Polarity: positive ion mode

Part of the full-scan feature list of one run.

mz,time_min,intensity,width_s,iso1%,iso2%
140.962,7.46,5.4e0,5,-,-
124.970,7.46,4.1e0,5,-,-
165.134,7.47,2.6e1,6,-,-
303.891,7.47,8.1e0,2,-,-
126.965,7.48,9.1e0,2,-,-
112.521,7.48,8.1e0,4,-,-
115.968,7.48,2.4e1,3,-,-
102.012,7.48,9.5e0,7,-,-
183.140,7.49,6.1e0,4,-,-
211.139,7.50,9.3e0,4,-,-
178.994,7.50,3.0e0,8,-,-
111.987,7.52,2.6e1,13,-,-
169.978,7.53,1.7e1,5,-,-
267.071,7.53,2.1e1,7,-,-
719.410,7.53,5.7e0,5,-,-
110.527,7.53,4.1e0,5,-,-
165.127,7.54,2.6e1,3,-,-
408.199,7.54,4.1e0,4,-,-
296.241,7.55,2.7e1,3,-,-
147.117,7.55,1.8e1,5,-,-
159.122,7.55,1.4e1,6,-,-
133.105,7.55,1.0e1,4,-,-
116.971,7.55,4.1e0,5,-,-
176.969,7.55,4.1e0,3,-,-
385.180,7.56,3.4e1,8,-,-
123.122,7.56,9.1e0,5,-,-
426.179,7.56,8.1e0,4,-,-
297.240,7.56,7.1e0,5,-,-
167.145,7.58,1.2e1,7,-,-
146.976,7.58,5.9e0,3,-,-
154.989,7.59,1.9e1,3,-,-
213.151,7.59,1.1e1,5,-,-
114.971,7.59,1.0e1,4,-,-
187.968,7.59,4.1e0,6,-,-
159.971,7.59,1.7e1,5,-,-
145.929,7.59,8.4e0,4,-,-
613.315,7.59,4.1e0,3,-,-
171.995,7.60,1.4e1,8,-,-
107.080,7.60,6.1e0,2,-,-
296.241,7.61,1.6e1,4,-,-
102.095,7.61,7.1e0,3,-,-
124.958,7.61,3.0e0,9,-,-
140.995,7.62,7.1e0,7,-,-
102.008,7.63,5.1e0,4,-,-
278.224,7.64,1.5e1,3,-,-
485.249,7.64,8.1e0,5,-,-
598.326,7.64,3.3e1,7,-,-
482.242,7.64,3.0e1,5,-,-
123.080,7.64,6.1e0,3,-,-
123.116,7.64,3.0e0,2,-,-
580.299,7.64,3.0e0,4,-,-
197.160,7.65,3.0e1,4,-,-
135.118,7.65,1.4e1,4,-,-
121.109,7.65,7.5e0,3,-,-
139.026,7.65,4.1e0,4,-,-
599.333,7.66,2.2e1,5,-,-
139.991,7.66,2.0e1,5,-,-
197.158,7.67,3.2e1,6,-,-
111.984,7.67,1.4e1,6,-,-
354.246,7.67,1.1e1,3,-,-
105.071,7.67,9.1e0,3,-,-
133.107,7.68,1.2e1,3,-,-
137.135,7.69,1.0e1,5,-,-
102.092,7.70,6.1e0,6,-,-
138.978,7.70,4.1e0,3,-,-
117.936,7.70,6.1e0,3,-,-
142.969,7.71,7.1e0,6,-,-
236.945,7.71,7.0e0,4,-,-
270.111,7.71,5.2e0,4,-,-
114.976,7.72,1.0e1,13,-,-
143.033,7.72,3.0e0,3,-,-
115.967,7.73,2.1e1,6,-,-
111.988,7.73,2.0e1,5,-,-
158.003,7.73,1.3e1,3,-,-
143.965,7.74,1.4e1,6,-,-
198.171,7.74,3.0e0,4,-,-
139.989,7.77,2.0e1,6,-,-
171.996,7.77,1.2e1,3,-,-
111.523,7.77,1.1e1,6,-,-
280.099,7.77,7.4e0,3,-,-
258.890,7.78,1.5e1,2,-,-
1023.478,7.78,2.0e0,4,-,-
117.968,7.79,9.1e0,5,-,-
111.984,7.81,3.0e1,9,-,-
153.008,7.82,4.1e0,3,-,-
102.129,7.83,5.1e0,7,-,-
102.016,7.84,6.1e0,8,-,-
142.972,7.84,5.7e0,3,-,-
110.020,7.86,2.4e1,32,-,-
567.328,7.86,2.7e1,5,-,-
115.970,7.86,2.0e1,5,-,-
301.258,7.88,1.7e1,6,-,-
149.958,7.88,8.6e0,3,-,-
110.023,7.89,2.6e1,8,-,-
169.983,7.89,1.9e1,3,-,-
143.044,7.90,6.3e0,4,-,-
617.234,7.90,3.0e0,2,-,-
112.520,7.91,1.1e1,8,-,-
236.948,7.92,9.1e0,3,-,-
299.247,7.92,7.1e0,4,-,-
114.984,7.92,7.1e0,3,-,-
147.981,7.93,2.0e0,4,-,-
260.907,7.95,3.0e0,4,-,-
128.032,7.95,3.0e0,3,-,-
513.301,7.96,4.1e0,6,-,-
184.983,7.97,1.2e1,6,-,-
111.523,7.97,1.1e1,5,-,-
125.967,7.97,5.1e0,2,-,-
102.143,7.97,4.1e0,4,-,-
391.293,7.98,5.1e0,4,-,-
531.313,7.99,9.1e0,3,-,-
257.234,8.00,1.0e1,2,-,-
156.010,8.02,2.0e0,5,-,-
140.994,8.03,8.1e0,5,-,-
111.985,8.04,3.4e1,5,-,-
149.963,8.05,8.1e0,6,-,-
176.970,8.05,4.8e0,4,-,-
127.968,8.05,3.0e0,4,-,-
102.091,8.06,4.1e0,5,-,-
172.003,8.07,1.1e1,5,-,-
117.969,8.07,5.1e0,5,-,-
115.968,8.09,2.4e1,29,-,-
125.987,8.09,5.1e0,5,-,-
100.007,8.10,7.1e0,5,-,-
101.009,8.10,3.0e0,9,-,-
137.964,8.11,5.4e0,5,-,-
110.020,8.12,2.7e1,14,-,-
184.985,8.12,1.4e1,5,-,-
171.156,8.12,4.1e0,3,-,-
169.982,8.13,1.7e1,8,-,-
112.955,8.13,1.2e1,5,-,-
124.958,8.15,5.1e0,2,-,-
132.967,8.17,2.0e0,4,-,-
111.522,8.18,1.4e1,13,-,-
112.516,8.18,8.0e0,13,-,-
158.007,8.19,1.3e1,4,-,-
109.019,8.19,3.0e0,4,-,-
100.952,8.19,2.0e0,6,-,-
126.957,8.22,6.1e0,7,-,-
183.977,8.22,5.1e0,3,-,-
175.142,8.22,4.1e0,3,-,-
114.014,8.22,3.0e0,3,-,-
170.980,8.23,3.0e0,10,-,-
211.168,8.24,6.1e0,4,-,-
103.957,8.24,3.0e0,3,-,-
110.020,8.24,3.1e1,40,-,-
149.022,8.24,6.1e0,4,-,-
275.892,8.24,4.9e0,5,-,-
110.524,8.27,7.1e0,7,-,-
228.203,8.29,2.5e1,5,-,-
453.795,8.30,5.1e0,4,-,-
101.517,8.30,4.1e0,3,-,-
117.939,8.30,1.1e1,4,-,-
100.506,8.30,1.1e1,5,-,-
223.996,8.30,6.1e0,4,-,-
149.030,8.30,3.0e0,7,-,-
115.971,8.31,1.4e1,5,-,-
159.963,8.33,1.1e1,8,-,-
114.975,8.35,1.2e1,12,-,-
102.512,8.35,2.0e0,5,-,-
158.007,8.36,1.7e1,3,-,-
159.971,8.36,1.6e1,4,-,-
155.987,8.36,5.1e0,4,-,-
101.067,8.36,4.1e0,4,-,-
111.525,8.37,1.1e1,4,-,-
236.955,8.37,6.1e0,3,-,-
139.991,8.38,2.5e1,7,-,-
112.961,8.38,2.0e1,4,-,-
145.935,8.38,1.8e1,4,-,-
143.961,8.38,1.3e1,4,-,-
184.994,8.38,1.0e1,2,-,-
143.044,8.38,7.1e0,6,-,-
112.522,8.39,1.1e1,5,-,-
186.003,8.40,2.0e0,4,-,-
126.961,8.41,5.1e0,3,-,-
147.966,8.41,7.1e0,8,-,-
102.018,8.44,9.1e0,4,-,-
102.125,8.44,3.0e0,4,-,-
258.896,8.46,1.4e1,4,-,-
453.787,8.46,3.0e0,4,-,-
140.998,8.47,1.1e1,3,-,-
102.134,8.47,3.0e0,5,-,-
158.010,8.48,1.6e1,6,-,-
117.960,8.48,1.2e1,4,-,-
124.957,8.48,7.1e0,7,-,-
114.071,8.48,2.0e0,5,-,-
111.521,8.49,1.3e1,15,-,-
170.974,8.49,3.0e0,6,-,-
100.510,8.51,2.0e1,32,-,-
139.990,8.52,1.8e1,4,-,-
113.020,8.52,8.1e0,5,-,-
111.985,8.53,3.4e1,12,-,-
158.006,8.53,1.6e1,3,-,-
165.991,8.53,8.1e0,4,-,-
102.019,8.53,8.1e0,6,-,-
102.512,8.53,4.1e0,3,-,-
101.005,8.53,2.0e0,4,-,-
145.964,8.55,9.1e0,5,-,-
112.517,8.55,8.8e0,4,-,-
117.971,8.55,8.1e0,5,-,-
208.953,8.55,4.1e0,4,-,-
196.004,8.55,2.0e0,7,-,-
130.014,8.57,7.2e0,5,-,-
100.014,8.57,7.1e0,8,-,-
110.518,8.57,3.0e0,5,-,-
184.997,8.58,1.4e1,3,-,-
199.987,8.58,6.1e0,4,-,-
113.060,8.58,4.8e0,4,-,-
171.996,8.59,1.7e1,12,-,-
156.987,8.59,1.1e1,5,-,-
149.954,8.59,6.1e0,4,-,-
113.105,8.60,2.0e0,6,-,-
241.886,8.61,1.7e1,5,-,-
303.889,8.61,1.3e1,7,-,-
117.932,8.62,5.4e0,5,-,-
143.043,8.62,2.0e0,6,-,-
169.981,8.63,1.7e1,3,-,-
156.968,8.63,9.1e0,6,-,-
102.036,8.63,4.5e0,4,-,-
158.003,8.64,1.4e1,5,-,-
125.966,8.65,4.1e0,4,-,-
111.986,8.66,2.0e1,3,-,-
265.107,8.66,5.1e0,3,-,-
230.893,8.66,2.0e0,4,-,-
171.993,8.67,1.5e1,7,-,-
159.968,8.67,1.2e1,6,-,-
141.001,8.67,9.1e0,5,-,-
144.983,8.67,8.1e0,5,-,-
200.000,8.67,6.1e0,5,-,-
241.890,8.68,2.1e1,4,-,-
273.181,8.68,3.0e0,3,-,-
139.990,8.69,2.0e1,10,-,-
112.518,8.69,1.1e1,10,-,-
115.965,8.71,2.0e1,6,-,-
213.895,8.71,5.1e0,5,-,-
102.023,8.72,5.1e0,3,-,-
157.001,8.72,4.1e0,5,-,-
156.976,8.73,9.1e0,5,-,-
187.961,8.73,6.1e0,3,-,-
124.962,8.73,3.0e0,4,-,-
241.885,8.74,1.6e1,5,-,-
182.989,8.74,1.3e1,6,-,-
102.095,8.74,7.1e0,12,-,-
101.509,8.74,6.1e0,7,-,-
122.958,8.74,3.0e0,3,-,-
137.987,8.74,3.0e0,6,-,-
163.992,8.74,3.0e0,5,-,-
111.987,8.75,2.3e1,14,-,-
109.022,8.76,2.0e0,6,-,-
112.957,8.77,1.0e1,4,-,-
271.274,8.78,3.0e0,4,-,-
130.015,8.79,8.1e0,5,-,-
109.518,8.79,3.0e0,5,-,-
258.895,8.79,1.0e1,8,-,-
115.970,8.82,2.5e1,6,-,-
139.026,8.82,4.7e0,4,-,-
158.003,8.83,1.4e1,8,-,-
167.983,8.83,5.1e0,8,-,-
140.946,8.83,4.4e0,4,-,-
467.243,8.83,2.0e0,4,-,-
358.803,8.83,2.0e0,5,-,-
147.968,8.84,9.6e0,4,-,-
117.963,8.84,9.1e0,7,-,-
146.984,8.85,4.1e0,4,-,-
141.002,8.85,8.1e0,4,-,-
239.888,8.85,3.0e0,5,-,-
139.988,8.87,2.0e1,7,-,-
171.993,8.87,1.2e1,5,-,-
113.017,8.88,1.3e1,8,-,-
101.077,8.88,4.2e0,6,-,-
143.960,8.89,2.1e1,4,-,-
110.529,8.89,7.1e0,3,-,-
195.918,8.89,3.0e0,3,-,-
270.899,8.90,5.1e0,5,-,-
301.281,8.90,2.0e0,6,-,-
176.992,8.91,3.0e0,5,-,-
111.520,8.92,1.7e1,7,-,-
100.963,8.93,4.1e0,6,-,-
256.909,8.94,6.3e0,4,-,-
102.091,8.94,5.1e0,8,-,-
241.892,8.95,1.6e1,7,-,-
301.892,8.95,2.0e0,5,-,-
102.091,8.96,5.1e0,8,-,-
114.972,8.97,7.9e0,4,-,-
142.961,8.97,5.3e0,5,-,-
106.082,8.97,4.1e0,5,-,-
176.992,8.97,3.0e0,5,-,-
139.994,8.98,2.4e1,4,-,-
121.066,8.99,2.9e1,13,-,-
130.011,8.99,9.1e0,3,-,-
405.228,8.99,7.1e0,4,-,-
112.518,9.00,9.1e0,8,-,-
795.372,9.00,3.0e0,3,-,-
102.012,9.01,6.1e0,5,-,-
102.512,9.01,4.1e0,4,-,-
115.969,9.01,2.0e1,8,-,-
160.978,9.01,4.1e0,4,-,-
101.942,9.01,2.0e0,4,-,-
267.128,9.02,2.7e1,9,-,-
433.250,9.02,2.0e1,7,-,-
100.014,9.02,8.0e0,4,-,-
149.954,9.02,6.1e0,4,-,-
101.514,9.02,3.0e0,4,-,-
190.998,9.02,2.0e0,5,-,-
169.983,9.03,1.8e1,3,-,-
130.008,9.03,1.0e1,10,-,-
140.993,9.03,8.1e0,5,-,-
458.781,9.03,3.0e0,3,-,-
223.992,9.03,2.0e0,4,-,-
790.397,9.04,6.1e0,4,-,-
126.967,9.04,4.1e0,5,-,-
184.986,9.05,1.4e1,6,-,-
158.013,9.06,1.3e1,5,-,-
147.971,9.06,4.1e0,7,-,-
160.991,9.06,3.0e0,2,-,-
117.960,9.07,6.1e0,3,-,-
142.976,9.08,9.7e0,4,-,-
114.967,9.08,9.1e0,3,-,-
111.691,9.09,3.0e0,3,-,-
101.074,9.10,8.1e0,7,-,-
130.014,9.10,6.2e0,5,-,-
165.065,9.12,3.0e0,3,-,-
440.112,9.12,3.0e0,4,-,-
174.958,9.12,2.0e0,5,-,-
117.968,9.12,5.1e0,4,-,-
142.965,9.13,7.1e0,4,-,-
102.095,9.13,5.1e0,2,-,-
171.997,9.15,1.4e1,2,-,-
258.890,9.15,1.3e1,4,-,-
377.132,9.15,2.0e0,4,-,-
143.967,9.16,1.7e1,8,-,-
144.996,9.16,6.1e0,5,-,-
235.017,9.16,5.1e0,4,-,-
112.521,9.17,1.1e1,7,-,-
101.041,9.17,5.4e0,4,-,-
474.255,9.17,2.9e1,6,-,-
475.247,9.17,9.1e0,7,-,-
100.511,9.18,2.2e1,30,-,-
111.520,9.19,1.5e1,5,-,-
204.965,9.20,7.1e0,4,-,-
143.960,9.21,1.7e1,8,-,-
158.007,9.21,1.5e1,9,-,-
169.983,9.22,2.0e1,12,-,-
112.962,9.22,1.6e1,9,-,-
242.900,9.22,6.1e0,4,-,-
147.971,9.22,4.1e0,5,-,-
468.259,9.22,3.0e0,3,-,-
139.989,9.23,2.6e1,6,-,-
100.508,9.23,2.0e1,3,-,-
466.223,9.23,1.3e1,3,-,-
101.013,9.23,4.1e0,5,-,-
247.000,9.23,4.1e0,4,-,-
404.216,9.24,1.4e1,7,-,-
102.091,9.24,7.8e0,7,-,-
184.980,9.25,2.1e1,5,-,-
156.978,9.25,1.6e1,5,-,-
369.170,9.25,8.1e0,7,-,-
124.957,9.25,6.1e0,4,-,-
102.513,9.25,3.0e0,2,-,-
115.968,9.26,2.7e1,11,-,-
110.021,9.27,3.0e1,26,-,-
154.995,9.27,2.3e1,8,-,-
113.024,9.27,6.1e0,5,-,-
176.979,9.27,4.1e0,6,-,-
153.985,9.28,9.1e0,7,-,-
178.998,9.28,2.0e0,4,-,-
139.030,9.29,5.1e0,4,-,-
111.985,9.30,2.2e1,6,-,-
182.987,9.30,1.7e1,5,-,-
114.974,9.31,1.2e1,6,-,-
258.891,9.31,1.2e1,6,-,-
117.959,9.31,9.3e0,7,-,-
282.230,9.32,6.1e0,4,-,-
101.066,9.32,5.6e0,5,-,-
241.888,9.33,2.4e1,7,-,-
100.511,9.33,2.3e1,11,-,-
154.988,9.36,1.7e1,4,-,-
109.520,9.36,2.0e0,6,-,-
139.996,9.37,2.0e1,3,-,-
100.014,9.37,8.1e0,6,-,-
112.523,9.37,7.7e0,4,-,-
184.989,9.39,2.1e1,3,-,-
158.001,9.39,1.6e1,4,-,-
156.968,9.39,1.3e1,5,-,-
130.010,9.39,6.1e0,3,-,-
158.007,9.39,1.6e1,5,-,-
182.992,9.39,1.3e1,5,-,-
159.960,9.39,8.1e0,6,-,-
187.951,9.39,6.1e0,8,-,-
204.973,9.39,5.1e0,8,-,-
140.999,9.40,1.1e1,4,-,-
101.503,9.40,4.1e0,3,-,-
111.522,9.41,2.0e1,12,-,-
303.899,9.41,1.0e1,4,-,-
171.146,9.41,3.0e0,7,-,-
275.898,9.42,4.7e0,5,-,-
114.013,9.42,2.0e0,4,-,-
142.993,9.43,5.1e0,3,-,-
111.981,9.44,2.6e1,5,-,-
147.937,9.44,3.0e0,3,-,-
